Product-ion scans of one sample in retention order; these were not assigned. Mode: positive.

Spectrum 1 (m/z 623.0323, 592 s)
peakList = {204.980: 5, 247.932: 6, 267.945: 5, 269.941: 5, 287.943: 7, 289.941: 5, 290.924: 4, 300.322: 12, 309.952: 5, 311.950: 4, 329.954: 6, 331.953: 16, 333.945: 5, 351.956: 5, 352.941: 7, 353.957: 5, 354.943: 5, 373.969: 5, 393.968: 28, 395.959: 5, 413.975: 13, 415.972: 17, 416.967: 5, 455.985: 17, 457.990: 5, 475.991: 35, 477.989: 47, 478.980: 5, 493.998: 5, 540.006: 93, 541.007: 13, 542.008: 4, 558.015: 40, 559.018: 5, 620.701: 17, 623.032: 100}

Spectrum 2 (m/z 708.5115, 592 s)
peakList = {159.120: 5, 179.140: 3, 327.075: 3, 377.315: 7, 383.145: 13, 439.205: 84, 440.206: 18, 441.214: 4, 495.174: 3, 495.265: 89, 496.264: 33, 551.328: 100, 552.330: 53, 553.331: 7, 607.389: 57, 608.390: 20, 609.398: 11, 663.458: 14, 664.456: 5}

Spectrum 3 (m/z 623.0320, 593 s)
peakList = {204.973: 7, 245.933: 4, 247.939: 3, 269.937: 5, 287.952: 6, 289.941: 4, 290.010: 3, 290.926: 4, 291.936: 4, 292.924: 4, 300.326: 13, 329.961: 4, 331.959: 14, 333.951: 5, 351.962: 7, 353.955: 6, 393.969: 26, 395.963: 5, 413.977: 14, 414.965: 4, 415.975: 16, 416.964: 3, 455.987: 12, 457.984: 5, 475.993: 19, 477.989: 29, 478.991: 5, 540.009: 83, 541.005: 15, 558.016: 39, 559.021: 9, 602.025: 4, 620.639: 3, 620.707: 17, 623.033: 100}

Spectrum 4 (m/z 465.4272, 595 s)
peakList = {95.092: 2, 107.084: 1, 112.078: 2, 119.092: 1, 121.094: 2, 128.106: 2, 135.052: 2, 149.132: 1, 161.135: 2, 193.208: 2, 217.048: 2, 223.094: 1, 235.244: 1, 338.378: 10, 356.387: 4, 406.273: 1, 460.509: 1, 463.298: 1, 463.385: 1, 463.412: 2, 465.428: 100}

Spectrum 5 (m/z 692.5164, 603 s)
peakList = {425.181: 3, 479.271: 9, 480.286: 3, 481.249: 22, 482.249: 6, 495.273: 4, 535.333: 100, 536.338: 35, 537.316: 35, 538.319: 7, 575.498: 12, 591.395: 63, 592.398: 18, 593.377: 26, 594.371: 6, 597.486: 7, 598.486: 6, 647.459: 30, 648.472: 9, 649.440: 19, 650.446: 6}

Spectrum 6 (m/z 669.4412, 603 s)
peakList = {125.044: 3, 125.133: 4, 163.111: 3, 177.084: 3, 181.096: 3, 206.118: 3, 209.076: 3, 279.124: 3, 299.268: 3, 307.139: 4, 348.177: 3, 445.391: 3, 466.403: 3, 481.257: 3, 496.292: 3, 537.318: 7, 575.500: 7, 593.379: 4, 622.037: 7, 623.030: 8, 667.546: 4, 669.438: 100}

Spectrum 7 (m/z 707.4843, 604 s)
peakList = {300.337: 4, 303.230: 4, 337.275: 11, 359.260: 6, 425.186: 3, 439.211: 5, 481.252: 16, 493.253: 6, 494.246: 3, 495.261: 19, 496.266: 5, 537.311: 15, 538.324: 10, 549.318: 6, 551.327: 15, 552.330: 5, 593.383: 6, 605.375: 6, 607.381: 5, 639.497: 100, 640.496: 28, 641.509: 6, 642.512: 4, 649.435: 4, 650.449: 5, 661.438: 4, 663.455: 5, 669.440: 9, 671.419: 3}

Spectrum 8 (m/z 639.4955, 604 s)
peakList = {97.075: 7, 105.074: 7, 125.101: 6, 181.050: 6, 191.175: 5, 234.227: 6, 235.237: 6, 272.287: 7, 273.307: 5, 294.316: 6, 299.313: 5, 300.310: 8, 307.134: 6, 310.311: 8, 337.271: 11, 338.272: 7, 339.288: 8, 342.288: 6, 356.386: 18, 357.406: 7, 359.259: 12, 367.054: 5, 534.491: 5, 576.411: 5, 584.587: 6, 636.700: 18, 637.494: 13, 637.560: 12, 637.692: 9, 639.494: 100}

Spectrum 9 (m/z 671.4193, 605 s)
peakList = {109.109: 6, 149.132: 13, 150.050: 6, 155.013: 6, 165.149: 6, 167.145: 8, 184.073: 6, 189.087: 6, 203.173: 6, 227.025: 6, 253.161: 6, 263.237: 8, 265.195: 9, 307.112: 6, 389.418: 5, 541.023: 5, 604.528: 14, 613.576: 6, 623.067: 6, 632.983: 5, 668.576: 7, 669.435: 20, 669.475: 12, 669.599: 9, 671.421: 100}

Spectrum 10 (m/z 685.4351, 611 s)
peakList = {685.435: 100}

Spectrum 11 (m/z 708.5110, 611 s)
peakList = {439.202: 16, 440.206: 4, 495.265: 86, 496.268: 24, 497.273: 4, 551.327: 100, 552.331: 34, 553.332: 7, 607.390: 87, 608.393: 35, 609.397: 8, 663.452: 49, 664.455: 24, 665.460: 5}

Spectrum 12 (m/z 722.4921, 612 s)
peakList = {439.204: 6, 495.264: 34, 496.269: 10, 551.328: 32, 552.330: 11, 607.391: 23, 608.393: 10, 663.454: 12, 664.457: 6, 685.434: 100, 686.439: 5}

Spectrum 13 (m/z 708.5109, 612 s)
peakList = {439.201: 19, 440.205: 4, 495.266: 100, 496.268: 34, 497.276: 6, 551.327: 95, 552.332: 34, 553.335: 8, 607.392: 70, 608.397: 34, 609.396: 9, 663.451: 36, 664.458: 18, 665.462: 5}

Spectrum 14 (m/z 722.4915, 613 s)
peakList = {439.203: 12, 440.208: 4, 495.265: 56, 496.268: 17, 497.274: 3, 551.327: 52, 552.331: 21, 553.336: 4, 607.389: 38, 608.391: 16, 609.398: 4, 663.457: 13, 664.457: 8, 685.434: 100, 686.435: 5}

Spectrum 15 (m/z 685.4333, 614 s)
peakList = {685.433: 100}

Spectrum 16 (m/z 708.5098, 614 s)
peakList = {439.204: 19, 440.207: 4, 495.265: 91, 496.269: 22, 551.327: 100, 552.330: 39, 553.338: 7, 607.390: 73, 608.394: 34, 609.395: 8, 663.452: 43, 664.460: 22, 665.462: 4}

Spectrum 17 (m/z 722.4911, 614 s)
peakList = {439.200: 15, 495.264: 55, 496.267: 19, 551.327: 58, 552.332: 20, 553.334: 4, 607.390: 42, 608.392: 19, 609.392: 4, 663.449: 18, 664.455: 11, 685.434: 100, 686.437: 5}

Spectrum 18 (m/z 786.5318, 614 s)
peakList = {123.092: 18, 124.089: 100, 125.084: 14, 439.201: 4, 495.265: 39, 496.272: 6, 497.276: 4, 551.323: 41, 552.328: 14, 607.394: 24, 608.392: 10, 609.401: 3, 663.448: 17, 664.458: 7, 665.474: 5}

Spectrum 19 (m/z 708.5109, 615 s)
peakList = {439.202: 17, 440.206: 5, 495.264: 91, 496.267: 25, 497.271: 5, 551.328: 100, 552.331: 35, 553.335: 7, 607.390: 84, 608.394: 34, 609.395: 7, 663.452: 53, 664.458: 23, 665.461: 5}

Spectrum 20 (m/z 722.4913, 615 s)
peakList = {439.203: 5, 495.265: 34, 496.268: 11, 551.326: 33, 552.329: 12, 607.390: 23, 608.393: 12, 663.451: 12, 664.456: 5, 685.434: 100, 686.439: 5}

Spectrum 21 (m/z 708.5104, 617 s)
peakList = {439.203: 16, 440.207: 4, 495.265: 93, 496.269: 29, 497.271: 5, 551.327: 100, 552.331: 35, 553.333: 7, 607.390: 82, 608.392: 31, 609.398: 6, 663.453: 44, 664.457: 20, 665.459: 6}

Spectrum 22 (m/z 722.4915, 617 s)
peakList = {439.202: 5, 495.264: 33, 496.268: 11, 551.327: 32, 552.331: 12, 607.388: 24, 608.391: 8, 663.455: 12, 664.462: 5, 685.434: 100, 686.436: 5}

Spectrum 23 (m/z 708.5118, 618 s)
peakList = {439.202: 15, 440.208: 3, 495.265: 84, 496.268: 27, 497.270: 5, 551.327: 100, 552.331: 34, 553.334: 7, 607.391: 79, 608.393: 32, 609.395: 8, 663.454: 43, 664.458: 21, 665.462: 5}

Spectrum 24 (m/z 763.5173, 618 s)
peakList = {98.073: 9, 101.073: 100, 102.076: 8, 102.129: 30, 103.075: 4, 120.968: 9, 164.009: 11, 495.271: 5, 599.500: 4, 607.395: 4, 621.496: 4, 622.477: 4}

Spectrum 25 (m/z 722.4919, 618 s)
peakList = {439.198: 9, 495.263: 47, 496.270: 14, 497.271: 4, 551.330: 47, 552.331: 16, 607.391: 36, 608.395: 16, 609.405: 4, 663.455: 15, 664.453: 8, 685.435: 100, 686.444: 3, 720.653: 5}

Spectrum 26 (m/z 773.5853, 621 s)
peakList = {219.174: 77, 220.177: 11, 455.294: 3, 510.345: 3, 511.358: 3, 773.588: 100}

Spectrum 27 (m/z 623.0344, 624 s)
peakList = {204.975: 4, 242.933: 5, 269.937: 5, 274.931: 5, 287.946: 10, 289.944: 7, 300.322: 9, 309.953: 10, 323.326: 4, 331.956: 15, 333.950: 5, 336.945: 4, 351.951: 7, 353.955: 10, 373.973: 7, 391.970: 8, 393.972: 20, 395.967: 11, 396.951: 6, 413.974: 13, 415.969: 23, 455.988: 24, 457.982: 6, 475.990: 16, 476.990: 5, 477.996: 36, 519.996: 6, 540.005: 100, 541.010: 6, 542.019: 7, 558.017: 40, 559.023: 4, 620.640: 8, 620.695: 16, 621.428: 6, 623.031: 92}

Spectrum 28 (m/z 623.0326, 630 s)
peakList = {247.936: 11, 269.934: 4, 285.949: 6, 287.949: 13, 288.937: 9, 289.942: 12, 291.927: 7, 300.294: 5, 300.326: 16, 301.325: 8, 329.958: 7, 331.957: 19, 333.950: 10, 349.964: 8, 351.960: 12, 352.951: 8, 393.976: 30, 394.975: 6, 395.966: 11, 411.979: 6, 413.974: 19, 415.966: 10, 416.953: 6, 455.989: 22, 457.985: 14, 475.989: 29, 477.907: 6, 477.988: 41, 538.008: 8, 540.008: 100, 541.026: 8, 558.014: 41, 564.630: 5, 620.706: 19, 621.424: 9, 623.029: 84}

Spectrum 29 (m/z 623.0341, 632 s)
peakList = {167.013: 4, 247.930: 4, 252.929: 5, 287.942: 5, 289.947: 11, 290.930: 8, 300.324: 16, 311.951: 4, 329.954: 4, 331.955: 12, 341.400: 4, 349.960: 6, 351.962: 8, 373.967: 7, 393.972: 10, 396.958: 4, 411.980: 6, 413.971: 6, 415.980: 10, 416.967: 6, 433.982: 4, 455.987: 20, 457.988: 7, 475.994: 23, 477.988: 34, 478.988: 5, 495.994: 5, 539.908: 4, 540.004: 100, 541.001: 11, 558.015: 32, 559.021: 9, 604.634: 5, 620.699: 16, 621.517: 6, 623.032: 83}

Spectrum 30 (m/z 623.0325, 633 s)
peakList = {204.970: 5, 245.938: 6, 254.923: 4, 266.934: 8, 284.333: 5, 289.947: 11, 290.936: 5, 300.330: 15, 309.948: 5, 311.942: 6, 331.953: 23, 332.954: 4, 333.947: 7, 338.383: 5, 351.960: 9, 352.937: 9, 353.957: 7, 354.941: 8, 371.968: 4, 393.972: 25, 413.973: 20, 415.972: 18, 416.955: 5, 455.986: 25, 457.993: 7, 475.993: 22, 477.007: 7, 477.987: 37, 478.993: 6, 540.009: 93, 541.013: 8, 558.013: 24, 602.025: 7, 620.647: 7, 620.705: 35, 623.035: 100}

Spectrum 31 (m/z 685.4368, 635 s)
peakList = {217.157: 3, 265.244: 3, 279.192: 3, 313.269: 5, 314.260: 4, 323.137: 6, 335.254: 6, 337.282: 5, 359.253: 5, 505.342: 5, 551.359: 3, 615.408: 4, 615.493: 64, 616.497: 26, 617.509: 8, 631.448: 3, 645.512: 3, 683.541: 3, 685.441: 100}

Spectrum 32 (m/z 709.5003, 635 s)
peakList = {158.084: 4, 191.181: 4, 219.171: 7, 300.330: 11, 339.288: 4, 360.255: 4, 361.271: 5, 375.161: 3, 377.090: 3, 384.135: 3, 439.205: 18, 495.266: 37, 496.273: 10, 497.290: 4, 551.251: 3, 551.329: 42, 552.279: 3, 552.329: 18, 553.347: 4, 554.336: 3, 607.393: 22, 608.390: 9, 641.408: 4, 641.512: 100, 642.514: 34, 643.519: 15, 663.448: 17, 664.456: 8, 665.456: 3}

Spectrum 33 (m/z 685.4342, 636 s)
peakList = {175.160: 5, 270.971: 5, 300.288: 6, 303.227: 5, 313.281: 5, 323.131: 5, 382.346: 6, 615.495: 30, 616.507: 9, 617.500: 6, 683.302: 5, 685.436: 100}

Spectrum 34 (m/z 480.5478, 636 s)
peakList = {123.040: 4, 145.100: 4, 175.115: 3, 228.276: 4, 256.316: 4, 268.300: 6, 270.330: 4, 282.263: 3, 282.315: 10, 298.310: 5, 312.368: 6, 324.321: 5, 370.326: 3, 379.195: 4, 405.278: 4, 412.464: 4, 423.357: 4, 478.527: 5, 480.548: 100}

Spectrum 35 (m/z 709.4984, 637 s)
peakList = {107.089: 5, 148.050: 5, 163.111: 5, 189.164: 5, 219.173: 8, 245.093: 5, 246.094: 5, 253.167: 5, 267.208: 5, 271.196: 5, 277.140: 6, 300.322: 15, 309.167: 6, 313.215: 4, 325.206: 5, 337.265: 5, 339.291: 14, 419.213: 5, 439.196: 8, 440.202: 6, 441.267: 5, 495.269: 55, 496.266: 11, 497.269: 10, 551.323: 38, 552.338: 9, 560.583: 6, 607.394: 51, 608.399: 10, 641.278: 6, 641.516: 100, 642.509: 54, 643.531: 13, 663.461: 21}

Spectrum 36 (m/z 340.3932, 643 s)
peakList = {272.295: 17, 340.393: 100}

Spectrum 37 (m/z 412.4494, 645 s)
peakList = {254.286: 3, 282.318: 6, 284.330: 5, 300.325: 7, 338.377: 17, 356.387: 100, 357.392: 22, 358.396: 4, 410.435: 10, 410.474: 8}

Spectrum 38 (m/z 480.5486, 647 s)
peakList = {160.120: 7, 203.023: 5, 256.093: 6, 256.297: 9, 282.300: 6, 300.330: 7, 338.382: 12, 356.392: 28, 357.392: 9, 411.209: 6, 478.526: 5, 480.546: 100}

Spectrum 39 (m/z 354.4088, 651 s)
peakList = {146.997: 2, 153.091: 1, 170.191: 2, 198.147: 1, 252.186: 2, 254.287: 2, 272.300: 4, 294.138: 1, 310.350: 10, 311.349: 2, 354.407: 100}

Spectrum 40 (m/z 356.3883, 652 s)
peakList = {254.288: 5, 286.306: 3, 310.345: 13, 311.346: 9, 312.370: 3, 354.409: 100, 356.392: 10}

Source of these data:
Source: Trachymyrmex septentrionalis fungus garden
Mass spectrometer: maXis
Extract: dichloromethane:methanol 2:1
Method: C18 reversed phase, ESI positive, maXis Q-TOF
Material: fungus garden
Dataset: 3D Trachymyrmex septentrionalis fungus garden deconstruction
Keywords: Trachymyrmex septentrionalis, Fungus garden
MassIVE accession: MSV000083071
